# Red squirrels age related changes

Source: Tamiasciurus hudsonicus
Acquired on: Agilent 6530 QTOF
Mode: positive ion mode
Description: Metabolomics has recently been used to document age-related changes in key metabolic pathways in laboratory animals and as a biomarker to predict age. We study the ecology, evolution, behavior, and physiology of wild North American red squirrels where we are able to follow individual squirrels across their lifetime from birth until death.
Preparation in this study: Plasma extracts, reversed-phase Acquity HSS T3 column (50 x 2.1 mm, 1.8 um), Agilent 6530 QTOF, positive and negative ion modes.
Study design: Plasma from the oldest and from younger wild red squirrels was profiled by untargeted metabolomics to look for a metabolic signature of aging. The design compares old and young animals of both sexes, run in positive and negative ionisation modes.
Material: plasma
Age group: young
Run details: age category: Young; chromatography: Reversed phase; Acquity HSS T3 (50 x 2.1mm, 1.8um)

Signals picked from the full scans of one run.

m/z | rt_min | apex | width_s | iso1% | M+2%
760.587 | 24.91 | 9.6e5 | 6 | 49 | 13
782.570 | 24.91 | 4.2e5 | 7 | 45 | -
399.770 | 24.91 | 7.9e4 | 6 | 48 | -
779.559 | 24.91 | 3.2e4 | 5 | 91 | -
478.330 | 24.91 | 2.9e4 | 6 | 28 | 6
339.184 | 24.91 | 1.5e4 | 6 | 24 | 43
783.066 | 24.92 | 2.3e4 | 6 | - | -
591.264 | 24.95 | 1.7e4 | 9 | 43 | 14
840.529 | 24.96 | 1.3e4 | 5 | 52 | 52
794.606 | 24.99 | 3.0e4 | 5 | 51 | 21
816.589 | 24.99 | 1.8e4 | 5 | 54 | 19
695.576 | 25.00 | 5.8e4 | 5 | 48 | 14
369.353 | 25.00 | 2.0e4 | 6 | 32 | -
671.575 | 25.01 | 3.3e4 | 5 | 48 | 13
905.758 | 25.01 | 2.7e4 | 5 | 64 | 27
669.561 | 25.01 | 1.4e4 | 4 | 53 | -
792.588 | 25.03 | 1.4e4 | 4 | 56 | -
770.606 | 25.04 | 1.8e4 | 5 | 54 | 19
504.346 | 25.07 | 1.5e4 | 4 | 31 | -
832.583 | 25.09 | 1.8e5 | 4 | 52 | 15
424.777 | 25.09 | 3.4e4 | 4 | 54 | -
810.601 | 25.10 | 4.7e5 | 5 | 48 | 13
817.572 | 25.11 | 1.5e4 | 6 | 98 | -
786.603 | 25.16 | 1.5e6 | 6 | 50 | 14
805.572 | 25.16 | 3.2e4 | 6 | 108 | -
814.560 | 25.16 | 1.5e4 | 6 | 98 | -
744.555 | 25.17 | 1.3e4 | 6 | 47 | 16
808.585 | 25.18 | 3.9e5 | 9 | 49 | -
412.778 | 25.18 | 7.0e4 | 9 | 52 | -
506.361 | 25.18 | 1.9e4 | 9 | 31 | 7
809.080 | 25.19 | 2.1e4 | 9 | - | -
619.294 | 25.23 | 1.7e4 | 13 | 41 | 15
796.585 | 25.29 | 3.2e4 | 5 | 49 | -
774.602 | 25.30 | 5.0e4 | 6 | 48 | 15
834.599 | 25.30 | 2.4e4 | 6 | - | -
140.995 | 25.35 | 1.6e4 | 213 | - | -
695.576 | 25.37 | 8.0e4 | 13 | 50 | -
168.983 | 25.37 | 4.7e4 | 213 | - | -
671.574 | 25.37 | 4.7e4 | 13 | 45 | 13
905.758 | 25.37 | 3.5e4 | 14 | 62 | 26
369.352 | 25.37 | 3.2e4 | 28 | 29 | 5
746.607 | 25.42 | 4.0e4 | 6 | 49 | 15
768.588 | 25.42 | 1.7e4 | 5 | 47 | 21
834.598 | 25.44 | 4.2e4 | 6 | 51 | -
759.637 | 25.44 | 2.0e4 | 7 | 56 | 17
836.615 | 25.47 | 2.3e4 | 7 | 49 | 17
639.497 | 25.48 | 1.3e4 | 4 | 47 | 14
812.618 | 25.51 | 8.7e4 | 9 | 51 | 15
765.381 | 25.52 | 1.3e4 | 7 | 46 | 53
685.439 | 25.52 | 2.9e5 | 6 | 46 | 11
663.456 | 25.52 | 1.8e5 | 5 | 45 | 11
736.545 | 25.52 | 7.4e4 | 6 | 51 | 15
392.231 | 25.52 | 2.0e4 | 5 | 54 | -
694.497 | 25.52 | 1.5e4 | 6 | - | -
371.718 | 25.52 | 1.4e4 | 5 | 50 | -
708.514 | 25.53 | 7.5e4 | 6 | 48 | 13
790.405 | 25.53 | 2.1e4 | 7 | 58 | 23
762.602 | 25.54 | 3.6e4 | 5 | 47 | 15
728.560 | 25.59 | 1.4e4 | 5 | 50 | -
800.618 | 25.60 | 2.7e4 | 6 | 52 | 18
669.560 | 25.63 | 5.1e4 | 9 | 49 | -
905.759 | 25.63 | 2.7e4 | 10 | - | -
853.727 | 25.66 | 1.4e4 | 9 | 57 | 25
796.622 | 25.67 | 1.5e4 | 5 | 63 | -
868.556 | 25.72 | 1.3e4 | 9 | 53 | 49
619.294 | 25.73 | 1.6e4 | 9 | 42 | 15
810.600 | 25.74 | 2.8e5 | 7 | 49 | 13
506.361 | 25.74 | 1.3e4 | 6 | 30 | -
788.618 | 25.75 | 4.5e5 | 6 | 47 | 13
413.785 | 25.75 | 4.2e4 | 7 | 48 | -
811.095 | 25.75 | 2.1e4 | 6 | - | -
772.621 | 25.76 | 2.3e4 | 7 | 49 | 15
794.604 | 25.76 | 1.5e4 | 7 | 51 | -
505.424 | 25.85 | 2.0e4 | 5 | - | -
906.764 | 25.85 | 1.4e4 | 29 | - | -
905.763 | 25.87 | 2.0e4 | 32 | - | -
853.727 | 25.87 | 1.4e4 | 36 | 60 | 24
695.576 | 25.90 | 5.7e4 | 45 | 51 | -
669.560 | 25.92 | 4.6e4 | 45 | - | -
615.498 | 25.96 | 2.7e4 | 5 | 43 | 10
369.353 | 25.97 | 2.7e4 | 73 | - | -
814.635 | 26.01 | 2.9e4 | 16 | 60 | -
670.564 | 26.05 | 2.3e4 | 44 | - | -
920.744 | 26.11 | 1.5e4 | 19 | 41 | -
919.739 | 26.14 | 2.4e4 | 19 | - | -
641.515 | 26.20 | 8.8e4 | 6 | 43 | 10
569.370 | 26.22 | 4.4e4 | 5 | 36 | 16
929.762 | 26.44 | 1.6e4 | 176 | - | -
787.670 | 26.51 | 2.4e4 | 7 | 56 | -
901.728 | 26.58 | 6.5e4 | 58 | 60 | -
813.686 | 26.63 | 3.9e4 | 8 | 54 | 16
899.714 | 26.72 | 2.1e4 | 63 | - | -
749.550 | 26.75 | 4.4e4 | 14 | 55 | 16
617.513 | 26.78 | 2.5e4 | 6 | 40 | 11
900.720 | 26.79 | 1.3e4 | 61 | - | -
567.353 | 26.86 | 1.6e4 | 6 | 34 | 18
643.530 | 27.09 | 6.6e4 | 6 | 43 | 11
883.765 | 27.19 | 2.5e4 | 112 | 23 | -
873.696 | 27.22 | 1.8e4 | 37 | - | -
876.800 | 27.22 | 1.5e4 | 108 | - | -
881.759 | 27.27 | 1.2e5 | 108 | 59 | -
953.759 | 27.97 | 2.8e4 | 68 | 67 | -
84.960 | 27.98 | 4.4e4 | 213 | - | -
895.734 | 28.14 | 1.4e4 | 23 | 64 | -
903.744 | 28.38 | 4.3e4 | 54 | 65 | -
905.760 | 28.69 | 1.5e5 | 26 | - | -
907.765 | 28.69 | 3.0e4 | 26 | - | -
900.802 | 28.69 | 1.5e4 | 26 | - | -
185.001 | 28.72 | 3.4e4 | 9 | - | -
903.997 | 28.72 | 3.4e4 | 3 | - | -
145.960 | 28.72 | 1.5e4 | 9 | 8 | 15
168.994 | 28.74 | 3.1e4 | 9 | 17 | 5
882.002 | 28.74 | 2.5e4 | 6 | 59 | -
99.965 | 28.74 | 1.3e4 | 9 | - | -
84.953 | 28.74 | 4.2e4 | 9 | - | -
143.964 | 28.74 | 3.7e4 | 9 | - | -
881.759 | 28.76 | 2.3e4 | 5 | - | -
369.422 | 28.81 | 3.9e4 | 9 | - | -
141.964 | 28.82 | 1.5e4 | 9 | - | -
908.020 | 28.83 | 3.5e4 | 9 | 23 | -
671.747 | 28.84 | 1.7e5 | 9 | 50 | -
666.789 | 28.84 | 1.3e4 | 9 | - | -
903.745 | 28.87 | 2.5e4 | 3 | - | -
881.758 | 28.87 | 1.9e4 | 2 | 58 | -
185.001 | 28.90 | 3.2e4 | 36 | 9 | -
143.965 | 28.94 | 3.7e4 | 36 | - | -
168.994 | 28.95 | 3.0e4 | 36 | - | -
908.017 | 28.99 | 4.0e4 | 36 | - | -
901.052 | 29.02 | 1.9e4 | 36 | - | -
186.998 | 29.04 | 1.3e4 | 36 | - | -
906.011 | 29.04 | 1.9e5 | 36 | 63 | -
84.953 | 29.10 | 4.3e4 | 36 | - | -
902.039 | 29.13 | 1.5e4 | 36 | - | -
369.422 | 29.14 | 4.7e4 | 36 | - | -
922.010 | 29.15 | 4.1e4 | 20 | - | -
370.425 | 29.16 | 1.5e4 | 36 | - | -
923.013 | 29.19 | 2.6e4 | 21 | 41 | -
666.787 | 29.25 | 1.6e4 | 36 | - | -
671.745 | 29.28 | 2.2e5 | 36 | 48 | -
141.964 | 29.39 | 1.6e4 | 36 | - | -
905.760 | 29.50 | 1.5e5 | 16 | 62 | 21
672.580 | 29.50 | 1.0e5 | 29 | - | -
369.353 | 29.50 | 4.5e4 | 29 | - | -
184.986 | 29.50 | 3.1e4 | 29 | - | -
168.983 | 29.50 | 2.9e4 | 29 | - | -
141.959 | 29.50 | 1.6e4 | 29 | - | -
186.982 | 29.50 | 1.3e4 | 29 | 13 | -
143.959 | 29.53 | 3.6e4 | 29 | - | -
896.688 | 29.54 | 3.0e4 | 18 | - | -
370.356 | 29.54 | 1.5e4 | 29 | - | -
895.685 | 29.56 | 4.6e4 | 18 | - | -
145.955 | 29.69 | 1.4e4 | 29 | - | -
673.584 | 29.82 | 3.0e4 | 29 | - | -
671.577 | 29.84 | 2.1e5 | 29 | - | -
879.743 | 29.89 | 5.5e4 | 3 | - | -
880.989 | 29.99 | 4.5e4 | 8 | - | -
